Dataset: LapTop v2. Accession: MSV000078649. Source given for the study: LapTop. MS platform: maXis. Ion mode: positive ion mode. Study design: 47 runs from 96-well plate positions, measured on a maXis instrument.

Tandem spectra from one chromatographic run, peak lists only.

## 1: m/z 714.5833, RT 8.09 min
strong (>30%): 262.2517
medium (5-30%): 711.5308 263.2567 516.4750 534.4965 518.5063 272.2591 250.2526 712.5239 696.5291 280.2701 281.1005 401.2374 211.0967 94.0667 443.3129 161.1306 389.2382 535.5024 128.0435 149.0977 407.3269

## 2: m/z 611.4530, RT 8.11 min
strong (>30%): 608.7516 609.4211 609.0855
medium (5-30%): 608.4572

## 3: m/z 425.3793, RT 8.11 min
strong (>30%): 323.1869 301.1944 215.1441 395.2844 201.1286 293.1698 185.1337 310.2663 157.1096 99.9795 175.1090 288.2906 159.1122 393.3692 353.3156 173.0978 253.1933 298.1655 129.0603 147.0780 145.1011 239.1790

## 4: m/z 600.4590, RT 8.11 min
strong (>30%): 173.1536 231.1941 317.1689 598.4423 597.4188 214.1548 371.2411
medium (5-30%): 543.3852 345.2082 427.3026 174.1554 185.1353 445.3120 333.1692 344.2267 524.3753 309.2268 429.2816 447.3301 564.3345 269.1997 489.3522

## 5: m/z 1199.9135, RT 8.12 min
strong (>30%): 226.9504 373.2734 169.0999 730.3759 793.4045 484.3502 430.9082 471.0766 401.9345 719.3895 436.2332 445.2380 634.4909 639.9675 217.0823 271.1511 893.5036 195.0969 253.9216 610.3164 642.3241 1139.8488

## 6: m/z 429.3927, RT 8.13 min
strong (>30%): 411.3605 159.1162 175.1132 157.1021 107.0855 147.1179 412.3622
medium (5-30%): 161.0945 303.2702 173.1319 93.0732 95.0876 171.1155 121.1064 123.1179 271.2120 426.3600 131.0850 197.1346 427.3553 149.1350 229.1566

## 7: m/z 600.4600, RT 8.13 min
strong (>30%): 173.1535 345.2045 317.1713 231.1966 185.1378
medium (5-30%): 429.2842 371.2374 369.2638 289.2423 543.3795 445.3244 115.1110 343.2189 174.1605 487.3172 117.0913 427.3091 255.1508 344.2280 232.2075 535.3926 333.1614

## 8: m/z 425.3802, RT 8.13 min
strong (>30%): 163.1131 201.1608 123.1180 159.1230 107.0814 157.1009 422.3156 133.1128 121.1108 411.3615 73.9855 133.0623 95.0858 171.1125 132.9316 331.2730 119.0881 163.0927 175.1138 393.3809 105.0775 123.0768

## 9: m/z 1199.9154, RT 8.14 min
strong (>30%): 226.9524 543.3830 1197.8225 793.4647 1073.5225 287.1538 436.2372 223.1658 411.3619 558.2521 471.3052 755.4758 778.4348 265.9727 362.9378 845.9401 795.5219 906.4608 961.3618 987.7952 1075.9738 1195.7432

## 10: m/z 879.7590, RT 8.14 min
strong (>30%): 451.3532 452.3588
medium (5-30%): 469.3613 453.3640 470.3628 877.6058 876.5949 585.3331
weak (<5%): 877.3770 809.5920 226.9499 597.4057 249.1466 454.3649 162.1038 811.4740 429.4068 470.3158 719.4746 207.1299 283.2146 521.3966

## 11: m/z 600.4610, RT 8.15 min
strong (>30%): 173.1521 429.2820 214.1556 345.2034 115.1104 317.1745
medium (5-30%): 117.0909 311.2138 371.2358 597.4169 174.1551 231.1958 543.3848 233.1726 485.3384 487.3281 598.3990 289.2405 561.3930 369.2550 185.1357 343.1821

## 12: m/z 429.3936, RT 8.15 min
strong (>30%): 159.1167 412.3656 95.0847 175.1126 107.0832 145.1010 129.0693 161.0974 109.1035 159.1337 327.2965 149.1333 157.1006 411.3593 229.1583 158.9588 183.1180 143.0836 211.1490 156.0884 106.0869 411.4185

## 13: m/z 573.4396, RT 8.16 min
strong (>30%): 317.1728
medium (5-30%): 318.1745 571.4105
weak (<5%): 319.1738 468.3656 121.1496 176.0378 469.3991 123.0812 303.0821 251.8629 375.2815 180.1565 260.2377 570.4315 457.4599 269.1377 320.2369 95.0451 119.0868 137.0977 109.0631

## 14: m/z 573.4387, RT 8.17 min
strong (>30%): 317.1737
medium (5-30%): 318.1754 319.1808 571.4163 315.1546
weak (<5%): 163.0726 571.3770 311.2147 237.1047 167.1147 235.0941 570.6354 322.2116 539.4459 315.1968 317.1132 318.2128 454.7210 569.9041 151.1111 193.1244 313.9130

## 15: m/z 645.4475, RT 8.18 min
strong (>30%): 611.4239 611.9256 612.4283
medium (5-30%): 643.4709 612.9247
weak (<5%): 612.1993 611.5234 405.3107 613.9336 642.4533 249.1136 233.0830 613.4385 347.2186

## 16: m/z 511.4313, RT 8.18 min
strong (>30%): 441.2870 267.9940 91.0554 265.9665 473.3802 45.0561 202.1848 359.3594 369.2924 465.3669 103.0571 467.4713 167.1096 214.0897 425.7230 447.3430 216.1810 347.1826 505.5451 321.2379 377.2954 306.0461

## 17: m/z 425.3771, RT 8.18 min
strong (>30%): 174.1356 145.1003 173.0979 218.1738 277.0940 273.2247 160.0873 406.2280 193.0830 157.0075 198.1868 303.2693 393.3632 173.1450 301.2779 189.1272 357.2760 216.1839 419.7006 167.0890 420.9033 119.0858

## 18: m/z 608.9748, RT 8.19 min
strong (>30%): 607.4517 606.4141 605.4360 605.3989
medium (5-30%): 606.8908

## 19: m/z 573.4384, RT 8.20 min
strong (>30%): 317.1725
medium (5-30%): 318.1743 319.1797 315.1667
weak (<5%): 571.4089 570.4419 571.4355 305.1749 544.9047 208.1261 571.4282 282.1348 191.1754 184.9173 186.9428 267.2781 173.1423 153.0976 135.8548 140.1107 570.4878 226.2541

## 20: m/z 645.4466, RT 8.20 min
strong (>30%): 611.4227 611.9225
medium (5-30%): 612.4294 643.4666 612.9337
weak (<5%): 361.2037 319.1875 642.5283 361.2425 642.4420 611.2881 391.2052 318.1776 579.3995 641.5416 137.1070 353.2221 613.9242 347.2134 602.7059 611.2537 362.9266

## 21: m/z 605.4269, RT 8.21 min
strong (>30%): 603.4150 347.2215 121.0686 378.1919 225.0744 433.2487 189.0542 545.3833 265.9566 161.0610 348.2355 327.0160 333.1611 471.3790
medium (5-30%): 603.8928 349.1973 148.0490 291.1206 311.2162 510.3358 544.6077 226.0788

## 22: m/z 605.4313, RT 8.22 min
strong (>30%): 225.0747 179.0707 207.0663 546.3706 265.9612 545.3752 603.4189 189.0601 602.4384 349.2011 161.0580 129.9881 299.1514 107.0847 471.3678 493.2756 433.2473 233.1253 323.1874 180.0711 574.9133 475.4241

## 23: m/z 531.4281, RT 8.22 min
strong (>30%): 275.1613
medium (5-30%): 276.1647 261.1494 529.3807 529.3188 109.1005 177.0868 315.1541 131.1126 281.1769 184.8875 495.3706 123.1187 275.1243 277.1301 191.0681 377.3027 462.4282 465.2977 528.8609 158.9644 161.0952

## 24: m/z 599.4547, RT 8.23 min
strong (>30%): 317.1724 596.3939
medium (5-30%): 596.8997 173.1565 597.4097 597.9061 344.2021 485.3524 319.1523 347.2193 597.4241 318.1710 313.2037 597.3582 343.1910 343.2295 421.2701 596.4606 121.0773 532.4091 544.3549 369.2599

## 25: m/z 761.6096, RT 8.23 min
strong (>30%): 759.5406 758.5318 504.2993 759.0129 757.5308 507.2864
medium (5-30%): 291.1676 503.2931 544.3847 759.0602 501.2734 757.5400 533.3613 401.2226 418.2470 759.6293 577.8781 113.1313 417.2106 503.3573 515.3071 267.1233

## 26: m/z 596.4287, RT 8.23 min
strong (>30%): 317.1729
medium (5-30%): 318.1723 214.1570 594.4342 371.2406 593.4452 341.1638 226.9544 289.2422 573.9219 592.5793 395.3752 344.2243 112.8650 293.2037 143.0185 201.1313 345.2443 429.3012 574.7321 158.9669 343.1980

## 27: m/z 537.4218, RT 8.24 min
strong (>30%): 535.3981
medium (5-30%): 129.9849 534.3983 262.1084 297.2941 285.2466 285.1884 265.0786 469.3145 211.0917 471.3317 267.1938 407.3390 289.7886 445.6749 243.0637 280.1544 161.1029 219.1032 283.1581 375.2010 312.2593

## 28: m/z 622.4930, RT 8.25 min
strong (>30%): 619.4521 335.1810
medium (5-30%): 620.4853 363.2140 620.4517 589.3990 620.4666 385.2086 313.2932 323.1833 338.1676 489.3965 588.8922 157.0748 375.9409 563.3811 153.0952 149.0113 216.9301 357.0861 121.0644 533.3743

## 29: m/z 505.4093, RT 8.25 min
strong (>30%): 246.0522 369.4377 193.0885 190.0143 429.3496 329.3542 446.2082 171.0398 253.8743 270.9745 433.1488 440.3634 146.0573 487.3882 184.8796 231.1350 436.3539 257.8376 338.1091 213.7814 282.0148 503.3648

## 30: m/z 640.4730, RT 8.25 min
strong (>30%): 611.4256 638.4379 637.4706 637.5098 573.4101 638.9467 638.5308
medium (5-30%): 437.3057 608.7409 574.4144 637.4351 615.0915 225.0679 267.1498 632.3542 227.0956 514.2881 623.1617 385.2082 591.3317 610.4053 333.1958

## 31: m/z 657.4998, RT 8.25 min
strong (>30%): 655.4680 401.2248 224.1980 655.4435 655.4288 655.5613 399.2126 402.2249 404.2498 403.2476
medium (5-30%): 147.0829 516.8573 119.0836 314.9921 207.1377 178.1312 228.9574 287.1710 630.4455 214.1683 543.4068 623.5093

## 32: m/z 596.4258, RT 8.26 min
strong (>30%): 317.1751 594.4349 226.9457 593.4255 328.2364
medium (5-30%): 345.2266 108.0914 593.4617 271.2168 593.4770 79.9582 345.2918 594.1788 342.9456 282.1685 123.1166 345.1920 179.1279 527.2746 115.1049 173.1584 343.2277

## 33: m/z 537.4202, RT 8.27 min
strong (>30%): 535.3954
medium (5-30%): 497.2792 290.9714 395.2455 174.9501 51.9503 157.9784 265.9764 352.9722 499.2947 138.0986 202.1709 498.2629 200.2358 218.0065 293.1702 311.2272 327.2250 510.8308 105.0655 245.1237 199.0024

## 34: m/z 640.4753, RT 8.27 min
strong (>30%): 637.4639 317.1708 638.4318 638.4672 576.3679 359.1825 637.4495 331.2193 636.4167 562.3530 211.1005 638.5223
medium (5-30%): 635.6745 343.2148 573.4130 611.4241 487.3402 265.9602 573.1992 638.9514 159.1102 209.0843

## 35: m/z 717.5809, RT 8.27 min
strong (>30%): 715.5256
medium (5-30%): 433.2292 713.5269 715.0173 401.2154 716.0317 431.2722 469.3654 562.4124 561.4109 417.2723 433.2172 545.3698 714.5057 226.9473 309.1730 263.1624 288.1447 379.2060 545.9225 303.1518 660.9444

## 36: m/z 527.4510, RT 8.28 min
strong (>30%): 525.4124 275.1601 273.1592 490.5017 184.8841 218.1181 497.3032 130.0003 254.9878 378.9314 315.1476 259.2350 142.9403 322.3404 377.2880 191.2004
medium (5-30%): 217.0768 325.1707 415.2761 524.3806 260.0938 388.8550

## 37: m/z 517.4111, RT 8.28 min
strong (>30%): 233.1154
medium (5-30%): 234.1189 515.3557 223.1324 365.1559
weak (<5%): 249.1659 231.1714 128.9543 233.2472 393.2948 66.0078 175.1266 151.1577 263.1626 147.1216 202.2500 261.1402 515.3233 113.0575 161.0980 204.9883 226.8141

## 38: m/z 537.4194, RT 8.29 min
strong (>30%): 535.3965
medium (5-30%): 497.2798 285.1784 293.9092 239.0776 534.4221 231.1077 514.4593 363.3625 199.1481 200.9595 475.3637 325.8233 253.0447 446.7627 472.3768 498.2813 176.9388 173.1319 279.1733 401.8669 500.2694

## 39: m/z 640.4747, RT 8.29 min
strong (>30%): 209.0812 638.4510 638.4891 638.5117 637.5222 638.9351 265.9717 399.2276 591.8491 609.0596 637.6576 612.9871 623.7325 636.6067 206.2028 212.1040 571.9328 632.6991 610.6458

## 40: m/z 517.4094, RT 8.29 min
strong (>30%): 233.1152
medium (5-30%): 234.1176 235.1316 515.4218
weak (<5%): 109.0611 262.1534 501.3768 486.4621 514.5224 216.0611 133.0998 251.1237 275.1641 165.8676 215.1763 503.4100 159.1201 457.3580 473.3758 252.0461 97.9145 116.0370

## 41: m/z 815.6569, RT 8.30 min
strong (>30%): 813.5797 226.9487 233.1164 501.2696 561.3401 485.2936 292.7138 409.3279 475.3955 193.0194 385.2358 794.5188 259.1131 583.8887 429.2588 525.3869 750.6415 799.1442 562.4052 389.2233 745.5154 797.5184

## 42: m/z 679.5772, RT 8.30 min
strong (>30%): 676.9652 676.4570 677.4819 323.2526 337.0980 379.2514 641.4514 677.5320 642.4553 154.0933 664.3530 370.2598 442.2891 132.9891 373.2120 475.1903 267.1125 541.3087 677.0321
medium (5-30%): 669.0666 677.9578 111.1121

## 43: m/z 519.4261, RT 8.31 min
strong (>30%): 233.1143 235.1323 517.3786
medium (5-30%): 517.4540 234.1160 236.1336 249.1452 306.1815 167.1171 295.1150 234.1483 84.0492 105.0632 184.8821 108.0851 454.9708 162.9328 232.9948 164.1178 363.2523 407.2350 145.1118

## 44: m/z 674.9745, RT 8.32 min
strong (>30%): 640.4440 640.9453
medium (5-30%): 641.4456 641.9480 417.2239 537.3934 671.4899 672.5016 515.3614 226.9532 538.4050 418.2319 642.5056
weak (<5%): 642.4540 336.9192 639.4176 642.2726 265.9607 650.7579 269.1050 642.9611 233.1192

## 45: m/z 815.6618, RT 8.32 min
strong (>30%): 813.5695 487.3052 485.2904 267.1565 93.0702 230.0959 298.1413 419.2367 446.3001 537.4103 811.0776 233.0787 503.2930 543.3181 175.0761 249.1152 221.0882 305.9588 352.2024 473.2802 656.5539 812.5781

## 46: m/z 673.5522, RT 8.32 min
strong (>30%): 640.4438 640.9460 641.4489
medium (5-30%): 671.4984 537.4020 417.2242 641.9507 415.2506 415.2080 647.7693 671.4531 347.2146 361.2324 129.9878 319.1759
weak (<5%): 642.4526 317.1695 627.4077 343.2510 590.4034 147.1321 179.0718

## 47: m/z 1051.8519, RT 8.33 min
strong (>30%): 537.3939 538.3969
medium (5-30%): 539.3972
weak (<5%): 1049.7308 265.9621 1049.6823 417.2228 724.7757 540.4138 543.3923 226.9519 273.1883 1029.6993 1048.6854 444.2817 534.3896 243.9431 469.9205 485.3747 460.7535 511.3514 479.3040

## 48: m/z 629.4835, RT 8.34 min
strong (>30%): 173.1527 185.1334 174.1569 231.1953 627.4614 289.2321 115.1123 345.1934 427.2982
medium (5-30%): 429.2844 255.1581 371.2480 214.1550 503.3567 626.4359 117.0930 485.3380 619.4265 347.2789 369.2577 609.0797 563.4171

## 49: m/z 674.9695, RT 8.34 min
strong (>30%): 640.4434 640.9442 641.4489
medium (5-30%): 641.9482 537.3902 672.4583
weak (<5%): 671.4948 672.4950 537.4434 538.3952 417.2263 641.0498 641.5396 640.5398 672.9825 539.3881 642.4489 639.9283 640.6724

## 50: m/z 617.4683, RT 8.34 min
strong (>30%): 333.1650 615.4134 334.1713 240.9614
medium (5-30%): 315.1706 361.1943 401.2965 577.3307 614.4709 361.2414 578.3224 331.1533 375.8477 502.8072 335.1808 243.1377 477.3857 615.4670 336.1861 227.2181 171.9328 149.1324

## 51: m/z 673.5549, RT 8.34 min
strong (>30%): 640.4435 640.9446 641.4439
medium (5-30%): 641.9477 671.5017 537.3901
weak (<5%): 642.4558 417.2220 429.2799 642.9475 233.0735 415.2026 317.1702 647.8135 318.1689 419.2531 235.1348 644.7337 347.2169 197.9754 249.1082 403.2615

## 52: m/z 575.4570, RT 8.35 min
strong (>30%): 319.1874 573.4123
medium (5-30%): 409.1521 207.8191 317.1867 137.1302 153.0015 347.2265 551.0464 240.9632 263.1542 143.0803 145.0997 424.8283 290.1335 416.3145 321.1924 386.1882 417.3241 231.0590 242.9641 485.4269

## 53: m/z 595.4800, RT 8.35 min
strong (>30%): 593.4290 212.1501
medium (5-30%): 129.0127 327.2351 341.2113 313.1971 530.3480 149.0960 314.2120 331.2547 592.5839 121.1035 204.1367 383.3251 592.2935 133.1036 580.4382 319.1877 530.4166 302.0027 575.4233 311.1318

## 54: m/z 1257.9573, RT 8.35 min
strong (>30%): 265.9663 469.9223 226.9463 671.4673 1027.9573 763.3118 226.9655 177.0100 176.0852 466.2546 129.9858 512.3949 678.4549 1229.3284 240.7776 367.3184 984.1917 814.4843 897.8473 1053.5576 158.9669 353.2741

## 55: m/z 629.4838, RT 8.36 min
strong (>30%): 173.1532 629.4879 231.1949 117.0891 371.2397 387.2696 115.1117
medium (5-30%): 627.4598 429.2793 233.1746 243.1747 345.2000 289.2313 255.1550 617.4263 559.3891 369.2590 627.5615 185.1353 359.2154 430.2897 175.1297

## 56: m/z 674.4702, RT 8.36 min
strong (>30%): 640.4439 640.9449 641.4455
medium (5-30%): 641.9467 674.4675 537.3939 671.4952 672.5016
weak (<5%): 642.4513 671.4384 671.4520 419.2546 639.8652 640.7919 265.9610 640.6371 640.5459 640.5841 431.3561

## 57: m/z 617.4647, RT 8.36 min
strong (>30%): 615.4288 333.1649 334.1703 240.9604 361.1985 359.2248 243.1313 233.1149 315.1996 315.1679 334.2036 363.2026 614.4421 279.2393 292.1794 547.3856 329.2092 528.4077 265.9756 436.8100 599.8329 137.0579

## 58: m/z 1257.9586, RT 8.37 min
strong (>30%): 226.9527 158.9655 768.5397 801.3085 834.4225 513.9438 543.3129 591.0065 743.2107 1089.6752 486.9745 140.0705 216.9282 251.1687 631.4636 941.4568 129.9857 287.1939 320.3254 717.4963 815.0402 607.0823

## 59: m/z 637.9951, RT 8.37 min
strong (>30%): 226.9527 635.4575

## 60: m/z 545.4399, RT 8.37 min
strong (>30%): 261.1448 262.1491
medium (5-30%): 543.3859 261.1790 509.0645 258.0350 380.2398 287.1501 118.0742 162.1036 187.1030 233.1144 261.1107 83.0639 428.5249 485.3215 184.8900 231.1012 543.2387 542.3816 309.3383 505.3339

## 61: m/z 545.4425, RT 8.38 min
strong (>30%): 261.1454
medium (5-30%): 262.1495 264.1239 174.1221 107.0949 129.9903 145.1051 127.0753 93.0682 263.1471 205.0988 233.1069 235.1242 289.1781 335.2514 138.1006 498.3933 307.2469 287.1670 161.0975 273.1815 543.4341

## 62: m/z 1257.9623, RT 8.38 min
strong (>30%): 226.9450 317.1268 444.2058 231.9939 158.9586 613.8431 641.4587 354.9692 581.9337 919.7881 633.2734 767.5369 529.3682 710.1061 362.9223 987.7255 1255.6743 265.9697 417.3443 576.8981 975.4829 1081.5115

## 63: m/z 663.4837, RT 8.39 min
strong (>30%): 233.0735 661.4597
medium (5-30%): 660.4713 505.3743 377.2342 630.0049 254.1178 361.2309 405.2259 268.1530 123.1108 660.2322 346.2192 376.2181 335.2050 575.4374 290.1842 322.1361 353.1768 383.3017 430.9040 620.4630
